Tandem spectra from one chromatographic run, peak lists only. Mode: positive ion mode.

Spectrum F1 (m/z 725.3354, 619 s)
| m/z | rel. int. |
|---|---|
| 364.1700 | 100 |
| 363.1762 | 196 |
| 346.1739 | 286 |
| 345.1694 | 999 |
| 328.1572 | 164 |
| 327.1608 | 543 |
| 309.1509 | 84 |
| 287.1291 | 198 |
| 237.0752 | 80 |
| 235.0942 | 115 |
| 207.0646 | 361 |
| 189.0536 | 60 |
| 125.0982 | 248 |
| 109.1005 | 160 |

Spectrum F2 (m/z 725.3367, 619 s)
| m/z | rel. int. |
|---|---|
| 364.1920 | 52 |
| 363.1797 | 208 |
| 346.1706 | 201 |
| 345.1696 | 999 |
| 328.1614 | 85 |
| 327.1595 | 396 |
| 325.1384 | 73 |
| 309.1530 | 85 |
| 288.1773 | 58 |
| 287.1240 | 171 |
| 235.0987 | 75 |
| 207.0639 | 316 |
| 125.0967 | 241 |
| 109.1006 | 172 |

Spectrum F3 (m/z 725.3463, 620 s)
| m/z | rel. int. |
|---|---|
| 364.1840 | 64 |
| 363.1808 | 316 |
| 346.1724 | 334 |
| 345.1677 | 999 |
| 343.1649 | 68 |
| 328.1626 | 120 |
| 327.1577 | 671 |
| 310.1497 | 87 |
| 309.1520 | 145 |
| 287.1306 | 171 |
| 235.0996 | 88 |
| 207.0648 | 302 |
| 125.0962 | 245 |
| 109.1032 | 97 |

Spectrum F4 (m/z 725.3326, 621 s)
| m/z | rel. int. |
|---|---|
| 364.1833 | 85 |
| 363.1840 | 262 |
| 347.1713 | 82 |
| 346.1759 | 275 |
| 345.1671 | 999 |
| 328.1599 | 113 |
| 327.1615 | 350 |
| 310.1715 | 56 |
| 309.1552 | 107 |
| 287.1297 | 216 |
| 247.1059 | 58 |
| 207.0684 | 342 |
| 125.0945 | 151 |
| 109.0994 | 170 |

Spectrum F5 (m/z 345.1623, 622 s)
| m/z | rel. int. |
|---|---|
| 328.1551 | 150 |
| 327.1513 | 315 |
| 309.1434 | 413 |
| 269.1120 | 188 |
| 235.0582 | 149 |
| 219.0625 | 216 |
| 207.0679 | 407 |
| 201.0560 | 242 |
| 191.0709 | 192 |
| 189.0562 | 923 |
| 187.0455 | 185 |
| 145.0648 | 145 |
| 109.1005 | 999 |
| 81.0701 | 224 |

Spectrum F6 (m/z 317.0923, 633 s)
| m/z | rel. int. |
|---|---|
| 198.0503 | 167 |
| 197.0437 | 999 |
| 189.0542 | 42 |
| 185.1005 | 41 |
| 182.0190 | 130 |
| 177.0891 | 47 |
| 173.0914 | 66 |
| 147.0449 | 73 |

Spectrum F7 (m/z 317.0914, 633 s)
| m/z | rel. int. |
|---|---|
| 198.0490 | 143 |
| 197.0450 | 999 |
| 182.0228 | 165 |
| 147.0424 | 59 |

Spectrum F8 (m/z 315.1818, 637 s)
| m/z | rel. int. |
|---|---|
| 198.0546 | 49 |
| 197.0439 | 999 |
| 182.0225 | 118 |
| 173.0875 | 40 |
| 164.0087 | 68 |
| 147.0462 | 50 |
| 143.0852 | 114 |

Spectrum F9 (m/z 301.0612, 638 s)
| m/z | rel. int. |
|---|---|
| 286.0474 | 999 |
| 258.0461 | 425 |
| 243.1496 | 279 |
| 241.1640 | 254 |
| 167.0340 | 487 |
| 145.0507 | 290 |
| 131.0835 | 259 |

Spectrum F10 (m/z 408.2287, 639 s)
| m/z | rel. int. |
|---|---|
| 355.1894 | 138 |
| 331.1902 | 220 |
| 315.1844 | 59 |
| 314.1816 | 286 |
| 313.1778 | 999 |
| 295.1705 | 76 |
| 285.1996 | 155 |
| 277.1703 | 58 |
| 267.1910 | 64 |
| 267.1292 | 61 |
| 233.1246 | 100 |
| 214.1315 | 74 |
| 213.1254 | 289 |
| 191.1046 | 203 |

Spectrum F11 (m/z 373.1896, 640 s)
| m/z | rel. int. |
|---|---|
| 373.1869 | 285 |
| 331.1877 | 198 |
| 314.1833 | 343 |
| 313.1812 | 999 |
| 295.1721 | 102 |
| 285.1831 | 276 |
| 267.1861 | 135 |
| 233.1172 | 173 |
| 214.1315 | 234 |
| 213.1276 | 662 |
| 191.1036 | 199 |
| 175.0358 | 135 |
| 123.1106 | 101 |
| 95.0905 | 105 |

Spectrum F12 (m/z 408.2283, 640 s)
| m/z | rel. int. |
|---|---|
| 373.2033 | 56 |
| 355.1875 | 158 |
| 331.2491 | 65 |
| 331.1878 | 193 |
| 314.1824 | 257 |
| 313.1797 | 999 |
| 295.1680 | 74 |
| 286.1925 | 89 |
| 285.1844 | 216 |
| 267.1741 | 90 |
| 233.1188 | 72 |
| 214.1335 | 98 |
| 213.1283 | 239 |
| 191.1055 | 150 |

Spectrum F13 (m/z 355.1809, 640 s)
| m/z | rel. int. |
|---|---|
| 325.1467 | 85 |
| 314.1833 | 205 |
| 313.1789 | 999 |
| 307.1349 | 76 |
| 295.1694 | 97 |
| 285.1882 | 138 |
| 255.1272 | 140 |
| 229.1216 | 79 |
| 209.0981 | 59 |
| 175.0401 | 85 |
| 123.1129 | 163 |
| 95.0829 | 77 |
| 93.0672 | 62 |
| 81.0689 | 109 |

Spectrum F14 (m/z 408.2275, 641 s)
| m/z | rel. int. |
|---|---|
| 373.1943 | 64 |
| 355.1953 | 139 |
| 331.1957 | 112 |
| 314.1819 | 241 |
| 313.1785 | 999 |
| 295.1703 | 56 |
| 286.1850 | 55 |
| 285.1846 | 231 |
| 267.1746 | 67 |
| 233.1147 | 50 |
| 214.1308 | 60 |
| 213.1293 | 246 |
| 191.1118 | 100 |
| 177.0890 | 50 |

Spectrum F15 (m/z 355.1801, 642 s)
| m/z | rel. int. |
|---|---|
| 314.1827 | 268 |
| 313.1813 | 999 |
| 307.1346 | 68 |
| 295.1698 | 68 |
| 285.1814 | 208 |
| 267.1886 | 55 |
| 258.1140 | 58 |
| 257.1165 | 52 |
| 255.1355 | 170 |
| 229.1238 | 78 |
| 215.1036 | 137 |
| 209.1308 | 113 |
| 201.0859 | 83 |
| 175.0327 | 87 |

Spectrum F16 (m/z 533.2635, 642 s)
| m/z | rel. int. |
|---|---|
| 351.2150 | 114 |
| 334.2137 | 190 |
| 333.2061 | 999 |
| 316.1944 | 44 |
| 315.1940 | 225 |
| 222.0858 | 145 |
| 221.0806 | 852 |
| 207.0661 | 78 |
| 203.0720 | 153 |
| 181.0557 | 61 |
| 165.0534 | 73 |
| 147.0523 | 43 |
| 137.0582 | 59 |

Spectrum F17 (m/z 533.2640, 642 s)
| m/z | rel. int. |
|---|---|
| 352.2210 | 42 |
| 351.2220 | 85 |
| 334.2582 | 55 |
| 334.2070 | 180 |
| 333.2061 | 999 |
| 316.1977 | 63 |
| 315.1961 | 243 |
| 235.0898 | 48 |
| 222.0842 | 68 |
| 221.0832 | 745 |
| 207.0640 | 92 |
| 203.0698 | 171 |
| 181.0516 | 88 |
| 165.0592 | 43 |

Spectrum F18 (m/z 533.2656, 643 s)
| m/z | rel. int. |
|---|---|
| 351.2111 | 150 |
| 334.2083 | 233 |
| 333.2070 | 999 |
| 316.1997 | 56 |
| 315.1962 | 225 |
| 222.0836 | 73 |
| 221.0806 | 817 |
| 207.0668 | 69 |
| 204.0772 | 44 |
| 203.0720 | 137 |
| 183.0670 | 44 |
| 181.0501 | 59 |
| 165.0537 | 78 |

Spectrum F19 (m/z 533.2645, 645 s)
| m/z | rel. int. |
|---|---|
| 351.2176 | 124 |
| 334.2091 | 187 |
| 333.2045 | 999 |
| 316.2007 | 48 |
| 315.1944 | 272 |
| 259.1292 | 46 |
| 222.0859 | 115 |
| 221.0821 | 715 |
| 207.0652 | 73 |
| 203.0733 | 169 |
| 181.0485 | 59 |

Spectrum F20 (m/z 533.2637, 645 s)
| m/z | rel. int. |
|---|---|
| 533.2640 | 52 |
| 352.2187 | 56 |
| 351.2144 | 197 |
| 334.2082 | 205 |
| 333.2063 | 999 |
| 316.1986 | 55 |
| 315.1955 | 343 |
| 235.0964 | 62 |
| 222.0828 | 110 |
| 221.0808 | 924 |
| 207.0676 | 121 |
| 203.0698 | 240 |
| 181.0475 | 75 |
| 165.0571 | 71 |

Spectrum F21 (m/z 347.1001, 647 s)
| m/z | rel. int. |
|---|---|
| 199.1127 | 73 |
| 198.0469 | 62 |
| 197.1344 | 58 |
| 197.0448 | 999 |
| 185.0916 | 120 |
| 182.0173 | 127 |
| 177.0901 | 99 |
| 177.0529 | 305 |
| 171.0839 | 72 |
| 164.0117 | 67 |
| 159.0802 | 133 |
| 145.0254 | 70 |
| 144.1017 | 63 |
| 143.0885 | 76 |

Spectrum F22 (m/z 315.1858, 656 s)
| m/z | rel. int. |
|---|---|
| 301.0675 | 100 |
| 300.0632 | 560 |
| 283.0550 | 184 |
| 282.0520 | 999 |
| 255.0613 | 77 |
| 254.0568 | 472 |

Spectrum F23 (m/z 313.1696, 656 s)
| m/z | rel. int. |
|---|---|
| 300.0623 | 589 |
| 283.0567 | 46 |
| 282.0533 | 999 |
| 254.0572 | 426 |
| 229.0847 | 57 |

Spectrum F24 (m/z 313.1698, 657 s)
| m/z | rel. int. |
|---|---|
| 301.0665 | 44 |
| 300.0639 | 515 |
| 283.0574 | 54 |
| 282.0515 | 999 |
| 254.0575 | 463 |
| 229.0878 | 97 |
| 215.0701 | 74 |
| 185.0962 | 44 |

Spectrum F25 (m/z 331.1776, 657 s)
| m/z | rel. int. |
|---|---|
| 331.1731 | 88 |
| 313.1754 | 155 |
| 231.0994 | 93 |
| 229.0849 | 999 |
| 215.1019 | 242 |
| 215.0655 | 500 |
| 189.0873 | 268 |
| 185.1261 | 82 |
| 185.0918 | 142 |
| 171.0846 | 102 |
| 161.1099 | 122 |
| 159.0766 | 125 |
| 109.1002 | 192 |
| 69.0704 | 142 |

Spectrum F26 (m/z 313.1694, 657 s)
| m/z | rel. int. |
|---|---|
| 301.0659 | 49 |
| 300.0643 | 502 |
| 283.0569 | 93 |
| 282.0520 | 999 |
| 255.0628 | 41 |
| 254.0569 | 486 |
| 230.0884 | 68 |
| 229.0845 | 261 |
| 215.0693 | 143 |
| 185.0974 | 91 |
| 171.0822 | 42 |
| 170.0717 | 58 |
| 159.0815 | 43 |
| 69.0680 | 46 |

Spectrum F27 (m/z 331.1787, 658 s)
| m/z | rel. int. |
|---|---|
| 313.1756 | 128 |
| 230.0852 | 169 |
| 229.0846 | 999 |
| 216.0715 | 134 |
| 215.0710 | 369 |
| 203.0680 | 113 |
| 199.1146 | 91 |
| 187.0722 | 107 |
| 185.0949 | 250 |
| 171.0802 | 147 |
| 170.0692 | 171 |
| 159.0800 | 144 |
| 109.1005 | 197 |
| 69.0694 | 230 |

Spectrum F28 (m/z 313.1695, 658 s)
| m/z | rel. int. |
|---|---|
| 300.0619 | 500 |
| 299.0501 | 82 |
| 283.0581 | 110 |
| 282.0521 | 999 |
| 254.0580 | 620 |
| 229.0853 | 395 |
| 215.0731 | 213 |
| 185.0929 | 124 |
| 171.0859 | 91 |
| 170.0744 | 123 |
| 161.0959 | 65 |
| 109.1003 | 93 |
| 69.0695 | 124 |
| 67.0525 | 66 |

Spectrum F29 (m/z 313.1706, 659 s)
| m/z | rel. int. |
|---|---|
| 300.0590 | 559 |
| 299.0592 | 80 |
| 283.0569 | 93 |
| 282.0527 | 999 |
| 254.0573 | 363 |
| 230.0874 | 94 |
| 229.0871 | 447 |
| 215.0684 | 350 |
| 185.0988 | 116 |
| 171.0771 | 91 |
| 170.0734 | 98 |
| 161.0984 | 61 |
| 159.0838 | 74 |
| 109.1013 | 65 |

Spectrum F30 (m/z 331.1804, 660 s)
| m/z | rel. int. |
|---|---|
| 313.1783 | 148 |
| 298.0532 | 67 |
| 230.0887 | 133 |
| 229.0869 | 999 |
| 226.1307 | 66 |
| 216.0749 | 67 |
| 215.0671 | 295 |
| 213.0902 | 63 |
| 203.0746 | 75 |
| 187.0745 | 133 |
| 185.0971 | 88 |
| 171.0797 | 119 |
| 109.1037 | 144 |
| 69.0696 | 128 |

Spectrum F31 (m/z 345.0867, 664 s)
| m/z | rel. int. |
|---|---|
| 332.0749 | 62 |
| 331.0734 | 199 |
| 330.0731 | 999 |
| 329.0523 | 54 |
| 313.0677 | 280 |
| 312.1784 | 54 |
| 312.0623 | 987 |
| 285.0716 | 99 |
| 284.0654 | 477 |
| 218.0919 | 69 |
| 171.0816 | 61 |
| 125.0714 | 60 |
| 121.0655 | 56 |
| 81.0700 | 95 |

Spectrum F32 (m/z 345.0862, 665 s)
| m/z | rel. int. |
|---|---|
| 331.0775 | 158 |
| 330.0733 | 999 |
| 329.0618 | 44 |
| 313.0642 | 145 |
| 312.0621 | 953 |
| 285.0686 | 85 |
| 284.0663 | 423 |

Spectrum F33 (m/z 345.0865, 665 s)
| m/z | rel. int. |
|---|---|
| 331.0736 | 203 |
| 330.0725 | 999 |
| 315.0461 | 42 |
| 313.0656 | 140 |
| 312.0623 | 853 |
| 285.0738 | 84 |
| 284.0678 | 390 |

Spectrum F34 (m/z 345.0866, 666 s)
| m/z | rel. int. |
|---|---|
| 331.0783 | 173 |
| 330.0732 | 999 |
| 313.0660 | 158 |
| 312.0626 | 940 |
| 285.0710 | 73 |
| 284.0670 | 369 |

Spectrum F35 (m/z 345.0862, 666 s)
| m/z | rel. int. |
|---|---|
| 331.0779 | 156 |
| 330.0733 | 999 |
| 315.0495 | 44 |
| 313.0655 | 164 |
| 312.0624 | 942 |
| 285.0712 | 80 |
| 284.0674 | 396 |

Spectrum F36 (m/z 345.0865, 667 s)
| m/z | rel. int. |
|---|---|
| 331.0757 | 167 |
| 330.0730 | 999 |
| 313.0673 | 161 |
| 312.0626 | 922 |
| 285.0713 | 68 |
| 284.0672 | 424 |

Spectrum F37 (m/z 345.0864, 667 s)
| m/z | rel. int. |
|---|---|
| 331.0768 | 158 |
| 330.0734 | 991 |
| 313.0656 | 160 |
| 312.0628 | 999 |
| 285.0714 | 63 |
| 284.0671 | 409 |

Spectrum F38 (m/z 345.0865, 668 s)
| m/z | rel. int. |
|---|---|
| 331.0767 | 166 |
| 330.0735 | 971 |
| 313.0647 | 163 |
| 312.0626 | 999 |
| 285.0699 | 51 |
| 284.0686 | 382 |

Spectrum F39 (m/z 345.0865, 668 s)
| m/z | rel. int. |
|---|---|
| 331.0761 | 154 |
| 330.0730 | 999 |
| 313.0656 | 141 |
| 312.0622 | 923 |
| 285.0714 | 64 |
| 284.0672 | 402 |

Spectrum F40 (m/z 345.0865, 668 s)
| m/z | rel. int. |
|---|---|
| 331.0762 | 165 |
| 330.0730 | 999 |
| 313.0667 | 144 |
| 312.0628 | 963 |
| 285.0718 | 49 |
| 284.0676 | 374 |

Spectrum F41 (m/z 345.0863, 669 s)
| m/z | rel. int. |
|---|---|
| 331.0768 | 169 |
| 330.0722 | 999 |
| 313.0656 | 162 |
| 312.0620 | 952 |
| 285.0694 | 55 |
| 284.0681 | 405 |

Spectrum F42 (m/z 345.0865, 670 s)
| m/z | rel. int. |
|---|---|
| 331.0775 | 165 |
| 330.0727 | 999 |
| 313.0660 | 141 |
| 312.0628 | 962 |
| 285.0707 | 57 |
| 284.0671 | 379 |

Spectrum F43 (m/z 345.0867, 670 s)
| m/z | rel. int. |
|---|---|
| 331.0771 | 160 |
| 330.0736 | 999 |
| 313.0668 | 170 |
| 312.0626 | 989 |
| 285.0721 | 61 |
| 284.0677 | 399 |

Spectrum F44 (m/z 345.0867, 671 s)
| m/z | rel. int. |
|---|---|
| 331.0775 | 158 |
| 330.0735 | 999 |
| 313.0654 | 153 |
| 312.0627 | 931 |
| 285.0687 | 66 |
| 284.0673 | 398 |

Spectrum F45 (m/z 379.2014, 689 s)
| m/z | rel. int. |
|---|---|
| 347.1863 | 154 |
| 343.1937 | 107 |
| 330.1785 | 115 |
| 329.1732 | 598 |
| 312.1703 | 124 |
| 311.1639 | 566 |
| 284.1749 | 152 |
| 283.1707 | 312 |
| 254.1290 | 162 |
| 253.1225 | 999 |
| 231.1048 | 136 |
| 205.0863 | 655 |
| 191.0665 | 119 |
| 187.0812 | 181 |

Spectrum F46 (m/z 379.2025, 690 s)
| m/z | rel. int. |
|---|---|
| 343.1952 | 114 |
| 330.1720 | 146 |
| 329.1755 | 546 |
| 312.1645 | 192 |
| 311.1669 | 526 |
| 293.1498 | 164 |
| 283.1684 | 405 |
| 255.1152 | 121 |
| 254.1280 | 239 |
| 253.1218 | 999 |
| 213.1270 | 130 |
| 205.0871 | 812 |
| 187.0778 | 155 |
| 161.0968 | 114 |

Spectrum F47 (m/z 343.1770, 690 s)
| m/z | rel. int. |
|---|---|
| 330.0697 | 948 |
| 312.0619 | 999 |
| 284.1710 | 444 |
| 284.0653 | 732 |
| 283.1935 | 390 |
| 283.1638 | 385 |
| 265.1439 | 402 |
| 255.1706 | 356 |
| 253.1496 | 313 |
| 207.1022 | 423 |
| 199.1075 | 500 |
| 171.0765 | 318 |
| 159.0769 | 415 |
| 93.0685 | 449 |

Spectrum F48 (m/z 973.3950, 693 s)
| m/z | rel. int. |
|---|---|
| 633.3436 | 54 |
| 632.4108 | 43 |
| 632.3038 | 62 |
| 631.3027 | 140 |
| 550.5051 | 40 |
| 503.2694 | 54 |
| 491.2762 | 47 |
| 486.2544 | 216 |
| 485.2547 | 999 |
| 326.1057 | 98 |
| 325.0953 | 274 |
| 309.1116 | 52 |

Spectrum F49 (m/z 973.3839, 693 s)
| m/z | rel. int. |
|---|---|
| 647.2466 | 51 |
| 632.3087 | 75 |
| 631.3202 | 146 |
| 511.2224 | 47 |
| 504.2774 | 49 |
| 503.2502 | 61 |
| 487.2442 | 50 |
| 486.2612 | 326 |
| 485.4049 | 50 |
| 485.2529 | 999 |
| 326.0947 | 47 |
| 325.0887 | 257 |
| 309.1024 | 86 |
| 163.0445 | 104 |

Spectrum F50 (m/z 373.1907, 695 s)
| m/z | rel. int. |
|---|---|
| 300.1235 | 97 |
| 299.1263 | 651 |
| 295.1750 | 129 |
| 295.0910 | 99 |
| 259.0942 | 95 |
| 258.1212 | 191 |
| 257.1201 | 999 |
| 245.0471 | 91 |
| 240.1080 | 197 |
| 239.1062 | 758 |
| 231.1033 | 174 |
| 215.0717 | 105 |
| 209.0904 | 93 |
| 171.0802 | 297 |

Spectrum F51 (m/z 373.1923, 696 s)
| m/z | rel. int. |
|---|---|
| 341.1018 | 65 |
| 300.1295 | 130 |
| 299.1280 | 593 |
| 295.1665 | 110 |
| 258.1196 | 204 |
| 257.1182 | 999 |
| 245.1194 | 58 |
| 245.0448 | 94 |
| 240.1040 | 97 |
| 239.1063 | 502 |
| 231.1010 | 123 |
| 229.0888 | 82 |
| 213.1290 | 82 |
| 171.0809 | 193 |

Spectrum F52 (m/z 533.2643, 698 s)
| m/z | rel. int. |
|---|---|
| 403.1356 | 65 |
| 351.2101 | 150 |
| 334.2663 | 99 |
| 334.2097 | 251 |
| 333.2036 | 999 |
| 316.1822 | 78 |
| 315.1952 | 285 |
| 235.0943 | 58 |
| 222.0828 | 133 |
| 221.0822 | 663 |
| 207.0705 | 122 |
| 203.0672 | 286 |
| 183.0625 | 59 |
| 181.0466 | 161 |

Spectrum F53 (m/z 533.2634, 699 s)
| m/z | rel. int. |
|---|---|
| 351.2152 | 87 |
| 335.2077 | 45 |
| 334.2117 | 268 |
| 333.2035 | 999 |
| 315.1953 | 347 |
| 236.7755 | 44 |
| 222.0833 | 70 |
| 221.0798 | 688 |
| 207.0610 | 107 |
| 203.0730 | 112 |
| 181.0486 | 41 |

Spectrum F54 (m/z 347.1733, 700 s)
| m/z | rel. int. |
|---|---|
| 301.1678 | 69 |
| 237.0754 | 227 |
| 221.0795 | 89 |
| 220.0705 | 133 |
| 219.0653 | 999 |
| 191.0669 | 93 |
| 174.0614 | 122 |
| 173.0594 | 439 |
| 147.0759 | 70 |
| 146.0684 | 80 |
| 145.0652 | 355 |
| 117.0692 | 188 |
| 105.0681 | 71 |
| 69.0707 | 273 |

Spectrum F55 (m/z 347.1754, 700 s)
| m/z | rel. int. |
|---|---|
| 237.0737 | 256 |
| 221.0737 | 56 |
| 220.0687 | 110 |
| 219.0645 | 999 |
| 205.0862 | 53 |
| 175.0717 | 97 |
| 174.0641 | 53 |
| 173.0604 | 318 |
| 163.0731 | 47 |
| 147.0783 | 47 |
| 145.0647 | 305 |
| 117.0708 | 68 |
| 111.1179 | 54 |
| 69.0693 | 326 |

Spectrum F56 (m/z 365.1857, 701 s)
| m/z | rel. int. |
|---|---|
| 301.1737 | 136 |
| 283.1663 | 174 |
| 248.1388 | 161 |
| 247.1326 | 323 |
| 229.1166 | 140 |
| 227.1021 | 168 |
| 219.0637 | 160 |
| 205.0840 | 147 |
| 194.0880 | 155 |
| 193.0868 | 999 |
| 179.0730 | 307 |
| 163.0777 | 140 |
| 109.1002 | 149 |
| 69.0698 | 412 |

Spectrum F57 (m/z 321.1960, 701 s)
| m/z | rel. int. |
|---|---|
| 303.1854 | 55 |
| 247.1330 | 115 |
| 233.1131 | 88 |
| 207.1032 | 145 |
| 205.0837 | 59 |
| 194.0905 | 80 |
| 193.0856 | 999 |
| 191.0690 | 74 |
| 180.0695 | 120 |
| 179.0693 | 320 |
| 175.0738 | 146 |
| 153.0532 | 140 |
| 139.0384 | 58 |
| 69.0696 | 107 |

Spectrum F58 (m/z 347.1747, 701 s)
| m/z | rel. int. |
|---|---|
| 345.0902 | 51 |
| 237.0772 | 173 |
| 220.0706 | 169 |
| 219.0652 | 999 |
| 204.0383 | 68 |
| 201.0545 | 90 |
| 191.0725 | 62 |
| 175.0744 | 41 |
| 173.0600 | 311 |
| 146.0642 | 43 |
| 145.0653 | 325 |
| 117.0687 | 65 |
| 111.1167 | 72 |
| 69.0694 | 364 |

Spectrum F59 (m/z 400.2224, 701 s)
| m/z | rel. int. |
|---|---|
| 303.2006 | 117 |
| 283.1691 | 99 |
| 247.1416 | 150 |
| 219.1076 | 108 |
| 219.0629 | 134 |
| 207.1059 | 105 |
| 207.0661 | 132 |
| 194.0875 | 147 |
| 193.0854 | 999 |
| 191.0700 | 143 |
| 179.0701 | 234 |
| 153.0562 | 107 |
| 111.1195 | 123 |
| 69.0694 | 179 |

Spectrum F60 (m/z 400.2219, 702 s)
| m/z | rel. int. |
|---|---|
| 347.1814 | 193 |
| 273.1796 | 132 |
| 247.1317 | 118 |
| 233.1195 | 162 |
| 219.0674 | 193 |
| 194.0885 | 191 |
| 193.0867 | 999 |
| 191.0661 | 131 |
| 179.0736 | 156 |
| 175.0771 | 168 |
| 153.0556 | 168 |
| 111.1184 | 116 |
| 81.0694 | 130 |
| 69.0696 | 258 |

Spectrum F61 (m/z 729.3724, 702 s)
| m/z | rel. int. |
|---|---|
| 366.1994 | 104 |
| 365.1922 | 413 |
| 348.1933 | 83 |
| 347.1834 | 373 |
| 337.1994 | 73 |
| 329.1728 | 75 |
| 322.2069 | 242 |
| 321.2063 | 999 |
| 319.1945 | 165 |
| 303.1964 | 139 |
| 247.1360 | 103 |
| 193.0839 | 214 |
| 191.0791 | 83 |
| 179.0670 | 84 |

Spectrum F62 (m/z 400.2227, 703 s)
| m/z | rel. int. |
|---|---|
| 329.1667 | 103 |
| 319.1915 | 134 |
| 247.1321 | 105 |
| 233.1240 | 100 |
| 219.0684 | 160 |
| 207.0975 | 133 |
| 194.0878 | 223 |
| 193.0852 | 999 |
| 179.0708 | 219 |
| 175.0760 | 136 |
| 153.0522 | 189 |
| 109.1017 | 140 |
| 81.0681 | 142 |
| 69.0686 | 380 |

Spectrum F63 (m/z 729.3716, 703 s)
| m/z | rel. int. |
|---|---|
| 365.1919 | 614 |
| 348.1835 | 199 |
| 347.1884 | 521 |
| 337.1945 | 187 |
| 329.1730 | 211 |
| 322.2111 | 278 |
| 321.2058 | 999 |
| 320.2023 | 119 |
| 319.1866 | 222 |
| 311.1700 | 112 |
| 303.1930 | 275 |
| 301.1857 | 121 |
| 263.0904 | 104 |
| 193.0875 | 342 |

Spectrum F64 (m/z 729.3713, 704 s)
| m/z | rel. int. |
|---|---|
| 366.2003 | 77 |
| 365.1965 | 470 |
| 349.2064 | 63 |
| 348.1885 | 97 |
| 347.2604 | 62 |
| 347.1858 | 337 |
| 337.2030 | 89 |
| 322.2106 | 115 |
| 321.2043 | 999 |
| 319.1883 | 124 |
| 303.1945 | 166 |
| 301.1809 | 96 |
| 193.0859 | 208 |
| 191.0696 | 78 |

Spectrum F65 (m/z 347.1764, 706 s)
| m/z | rel. int. |
|---|---|
| 237.0760 | 246 |
| 220.0670 | 128 |
| 219.0659 | 999 |
| 204.0404 | 48 |
| 201.0556 | 77 |
| 191.0718 | 60 |
| 175.0758 | 56 |
| 174.0653 | 52 |
| 173.0609 | 360 |
| 163.0733 | 75 |
| 145.0652 | 328 |
| 119.0868 | 44 |
| 117.0695 | 88 |
| 69.0696 | 314 |

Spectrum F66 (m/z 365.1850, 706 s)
| m/z | rel. int. |
|---|---|
| 331.1851 | 150 |
| 283.1717 | 173 |
| 247.1343 | 342 |
| 237.0736 | 156 |
| 233.1197 | 165 |
| 229.1187 | 160 |
| 219.0999 | 170 |
| 207.1006 | 156 |
| 194.0882 | 185 |
| 193.0856 | 999 |
| 191.1078 | 427 |
| 179.0737 | 213 |
| 177.0523 | 134 |
| 69.0695 | 370 |

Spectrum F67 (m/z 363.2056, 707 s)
| m/z | rel. int. |
|---|---|
| 331.1889 | 511 |
| 313.1807 | 360 |
| 285.1848 | 421 |
| 229.1240 | 207 |
| 217.1229 | 203 |
| 215.1064 | 217 |
| 203.1091 | 204 |
| 193.0854 | 706 |
| 192.1111 | 183 |
| 191.1061 | 999 |
| 179.0702 | 277 |
| 177.0917 | 537 |
| 95.0851 | 199 |
| 69.0695 | 316 |

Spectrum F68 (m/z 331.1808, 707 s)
| m/z | rel. int. |
|---|---|
| 313.1797 | 999 |
| 295.1714 | 468 |
| 285.1854 | 736 |
| 267.1689 | 354 |
| 225.1234 | 388 |
| 217.1254 | 502 |
| 216.1119 | 618 |
| 215.1089 | 351 |
| 213.1206 | 505 |
| 201.0960 | 460 |
| 197.0918 | 509 |
| 191.1496 | 370 |
| 191.1126 | 343 |
| 163.0753 | 347 |

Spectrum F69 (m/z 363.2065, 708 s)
| m/z | rel. int. |
|---|---|
| 345.2061 | 173 |
| 331.1898 | 490 |
| 313.1788 | 391 |
| 285.1850 | 382 |
| 229.1213 | 200 |
| 225.1277 | 163 |
| 217.1240 | 178 |
| 215.1064 | 236 |
| 193.0854 | 341 |
| 191.1064 | 999 |
| 177.0919 | 425 |
| 173.0938 | 176 |
| 137.0568 | 168 |
| 95.0858 | 155 |

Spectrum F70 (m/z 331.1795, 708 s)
| m/z | rel. int. |
|---|---|
| 313.1813 | 999 |
| 285.1855 | 971 |
| 255.1379 | 547 |
| 243.1408 | 436 |
| 229.1261 | 366 |
| 225.1249 | 556 |
| 217.1211 | 538 |
| 215.1024 | 488 |
| 213.1305 | 532 |
| 201.0896 | 461 |
| 197.0967 | 701 |
| 191.1028 | 363 |
| 177.0914 | 446 |
| 175.0798 | 636 |

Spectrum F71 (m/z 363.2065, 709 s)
| m/z | rel. int. |
|---|---|
| 345.2079 | 207 |
| 331.1880 | 520 |
| 313.1808 | 338 |
| 285.1838 | 365 |
| 229.1231 | 185 |
| 217.1237 | 186 |
| 215.1053 | 277 |
| 199.1111 | 160 |
| 193.0853 | 212 |
| 192.1096 | 168 |
| 191.1070 | 999 |
| 177.0917 | 438 |
| 175.0768 | 165 |
| 95.0853 | 167 |

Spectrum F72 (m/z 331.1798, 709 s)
| m/z | rel. int. |
|---|---|
| 313.1829 | 867 |
| 286.1854 | 342 |
| 285.1831 | 999 |
| 267.1794 | 338 |
| 255.1416 | 523 |
| 229.1246 | 775 |
| 225.1321 | 483 |
| 217.1246 | 421 |
| 215.1051 | 717 |
| 213.1252 | 613 |
| 201.0941 | 405 |
| 199.1114 | 379 |
| 197.0958 | 428 |
| 191.1075 | 650 |

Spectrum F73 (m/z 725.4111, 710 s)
| m/z | rel. int. |
|---|---|
| 364.2162 | 92 |
| 363.2167 | 450 |
| 347.2137 | 42 |
| 346.2077 | 155 |
| 345.2054 | 941 |
| 332.1949 | 178 |
| 331.1890 | 999 |
| 314.1837 | 40 |
| 313.1783 | 218 |
| 285.1838 | 131 |
| 191.1052 | 161 |

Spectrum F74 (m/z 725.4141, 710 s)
| m/z | rel. int. |
|---|---|
| 364.2256 | 92 |
| 363.2161 | 431 |
| 346.2098 | 172 |
| 345.2066 | 896 |
| 332.1929 | 178 |
| 331.1890 | 999 |
| 321.2090 | 65 |
| 313.1811 | 185 |
| 285.1830 | 138 |
| 191.1087 | 206 |

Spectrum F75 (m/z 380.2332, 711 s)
| m/z | rel. int. |
|---|---|
| 346.2080 | 151 |
| 345.2047 | 538 |
| 332.1854 | 249 |
| 331.1881 | 991 |
| 314.1863 | 148 |
| 313.1778 | 383 |
| 285.1858 | 355 |
| 231.0955 | 117 |
| 229.1231 | 129 |
| 217.1204 | 231 |
| 215.1064 | 165 |
| 213.1289 | 114 |
| 191.1046 | 999 |
| 177.0903 | 358 |

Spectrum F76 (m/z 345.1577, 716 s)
| m/z | rel. int. |
|---|---|
| 271.1379 | 191 |
| 245.1184 | 379 |
| 243.1026 | 233 |
| 231.0994 | 326 |
| 219.0664 | 214 |
| 217.1203 | 209 |
| 217.0873 | 284 |
| 207.1006 | 664 |
| 205.0869 | 350 |
| 189.0907 | 265 |
| 187.0747 | 196 |
| 121.0647 | 355 |
| 95.0859 | 248 |
| 93.0700 | 999 |

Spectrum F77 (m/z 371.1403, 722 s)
| m/z | rel. int. |
|---|---|
| 339.1261 | 341 |
| 337.1115 | 136 |
| 311.1292 | 152 |
| 309.1063 | 177 |
| 293.1160 | 208 |
| 281.1289 | 124 |
| 279.0994 | 128 |
| 265.1212 | 173 |
| 257.0863 | 189 |
| 255.0593 | 150 |
| 245.0754 | 272 |
| 231.0718 | 349 |
| 95.0481 | 999 |
| 67.0539 | 133 |

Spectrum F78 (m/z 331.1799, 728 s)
| m/z | rel. int. |
|---|---|
| 231.1004 | 136 |
| 208.1022 | 122 |
| 207.1024 | 405 |
| 189.0905 | 219 |
| 167.0758 | 101 |
| 161.0982 | 89 |
| 125.0965 | 154 |
| 108.0879 | 131 |
| 107.0857 | 943 |
| 95.0855 | 239 |
| 91.0537 | 150 |
| 81.0685 | 97 |
| 79.0538 | 280 |
| 67.0541 | 999 |

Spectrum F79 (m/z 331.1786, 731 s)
| m/z | rel. int. |
|---|---|
| 275.1284 | 111 |
| 257.1174 | 207 |
| 255.1008 | 134 |
| 213.1235 | 161 |
| 207.1017 | 535 |
| 189.0904 | 262 |
| 187.0741 | 115 |
| 161.0924 | 103 |
| 107.0858 | 866 |
| 95.0852 | 171 |
| 91.0527 | 123 |
| 81.0700 | 106 |
| 79.0536 | 351 |
| 67.0534 | 999 |

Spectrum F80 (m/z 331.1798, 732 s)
| m/z | rel. int. |
|---|---|
| 275.1284 | 233 |
| 257.1167 | 447 |
| 256.1032 | 131 |
| 255.0982 | 150 |
| 239.1041 | 162 |
| 213.1278 | 239 |
| 207.1010 | 523 |
| 189.0908 | 221 |
| 171.0813 | 149 |
| 159.0819 | 111 |
| 107.0861 | 999 |
| 91.0537 | 155 |
| 79.0546 | 365 |
| 67.0538 | 860 |

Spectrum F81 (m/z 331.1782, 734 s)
| m/z | rel. int. |
|---|---|
| 276.1271 | 117 |
| 275.1268 | 428 |
| 258.1203 | 174 |
| 257.1180 | 999 |
| 239.1048 | 310 |
| 215.0711 | 119 |
| 213.1268 | 669 |
| 211.1147 | 111 |
| 207.1008 | 187 |
| 171.0803 | 186 |
| 159.0802 | 109 |
| 107.0852 | 426 |
| 79.0547 | 139 |
| 67.0548 | 254 |

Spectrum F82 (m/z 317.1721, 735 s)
| m/z | rel. int. |
|---|---|
| 315.0874 | 569 |
| 310.1538 | 46 |
| 302.0574 | 59 |
| 301.0640 | 517 |
| 300.0615 | 999 |
| 259.1356 | 100 |
| 241.1218 | 73 |
| 213.1344 | 56 |
| 199.1122 | 80 |
| 173.0974 | 49 |
| 171.0762 | 58 |
| 168.0046 | 62 |
| 159.0791 | 50 |
| 69.0693 | 45 |

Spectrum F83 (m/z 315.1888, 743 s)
| m/z | rel. int. |
|---|---|
| 302.0756 | 57 |
| 301.0659 | 209 |
| 300.0620 | 999 |
| 245.1192 | 41 |
| 229.1283 | 61 |
| 199.1181 | 40 |
| 175.1106 | 62 |
| 171.0842 | 48 |
| 168.0098 | 47 |
| 161.0957 | 55 |
| 159.0785 | 67 |
| 158.0681 | 55 |

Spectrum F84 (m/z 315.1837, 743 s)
| m/z | rel. int. |
|---|---|
| 301.0660 | 148 |
| 300.1625 | 49 |
| 300.0597 | 999 |
| 245.1281 | 65 |
| 207.1013 | 111 |
| 168.0029 | 50 |
| 161.0958 | 97 |
| 95.0869 | 54 |

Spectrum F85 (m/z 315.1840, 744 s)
| m/z | rel. int. |
|---|---|
| 302.0639 | 78 |
| 301.0673 | 174 |
| 300.0613 | 999 |
| 245.1175 | 90 |
| 227.1501 | 53 |
| 207.1004 | 59 |
| 187.1082 | 49 |
| 161.0919 | 50 |
| 159.0921 | 48 |
| 105.0680 | 45 |
| 95.0795 | 53 |
| 83.0882 | 70 |
| 69.0690 | 46 |
| 67.0548 | 62 |

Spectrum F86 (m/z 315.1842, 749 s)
| m/z | rel. int. |
|---|---|
| 301.0761 | 173 |
| 300.0626 | 999 |
| 213.1250 | 86 |
| 203.0723 | 177 |
| 201.1317 | 135 |
| 191.0691 | 171 |
| 187.1036 | 90 |
| 187.0839 | 94 |
| 173.0553 | 109 |
| 161.0934 | 103 |
| 159.0811 | 212 |
| 147.0789 | 148 |
| 145.0619 | 184 |
| 107.0719 | 82 |

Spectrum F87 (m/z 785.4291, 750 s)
| m/z | rel. int. |
|---|---|
| 394.2289 | 46 |
| 393.2260 | 192 |
| 376.2235 | 103 |
| 375.2175 | 450 |
| 333.2033 | 58 |
| 316.1966 | 212 |
| 315.1949 | 999 |
| 245.1111 | 45 |
| 191.0700 | 109 |

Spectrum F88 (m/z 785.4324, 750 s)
| m/z | rel. int. |
|---|---|
| 394.2289 | 57 |
| 393.2256 | 220 |
| 376.2201 | 103 |
| 375.2160 | 498 |
| 333.2023 | 81 |
| 316.2005 | 220 |
| 315.1947 | 999 |
| 205.0855 | 41 |
| 191.0692 | 85 |

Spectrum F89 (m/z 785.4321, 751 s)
| m/z | rel. int. |
|---|---|
| 393.2267 | 165 |
| 376.2172 | 95 |
| 375.2167 | 383 |
| 333.2036 | 84 |
| 316.1974 | 201 |
| 315.1942 | 999 |
| 191.0728 | 85 |

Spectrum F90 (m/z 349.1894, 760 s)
| m/z | rel. int. |
|---|---|
| 313.1812 | 80 |
| 271.1377 | 90 |
| 257.1170 | 108 |
| 231.1281 | 81 |
| 229.0888 | 105 |
| 221.0796 | 236 |
| 217.0846 | 91 |
| 207.0632 | 624 |
| 203.0721 | 584 |
| 201.0568 | 93 |
| 190.0545 | 100 |
| 189.0540 | 999 |
| 187.0424 | 154 |
| 69.0706 | 168 |

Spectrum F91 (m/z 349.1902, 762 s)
| m/z | rel. int. |
|---|---|
| 331.1875 | 100 |
| 313.1833 | 111 |
| 257.1166 | 88 |
| 229.0920 | 97 |
| 221.0802 | 274 |
| 217.0851 | 94 |
| 207.0652 | 555 |
| 204.0753 | 116 |
| 203.0713 | 612 |
| 201.0537 | 138 |
| 190.0595 | 108 |
| 189.0557 | 999 |
| 187.0389 | 121 |
| 69.0684 | 189 |

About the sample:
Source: Eremophila decipiens
Acquired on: micrOTOF-Q II
Phylogenetic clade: h14
Setting: eremean
Material: leaf extract
Title: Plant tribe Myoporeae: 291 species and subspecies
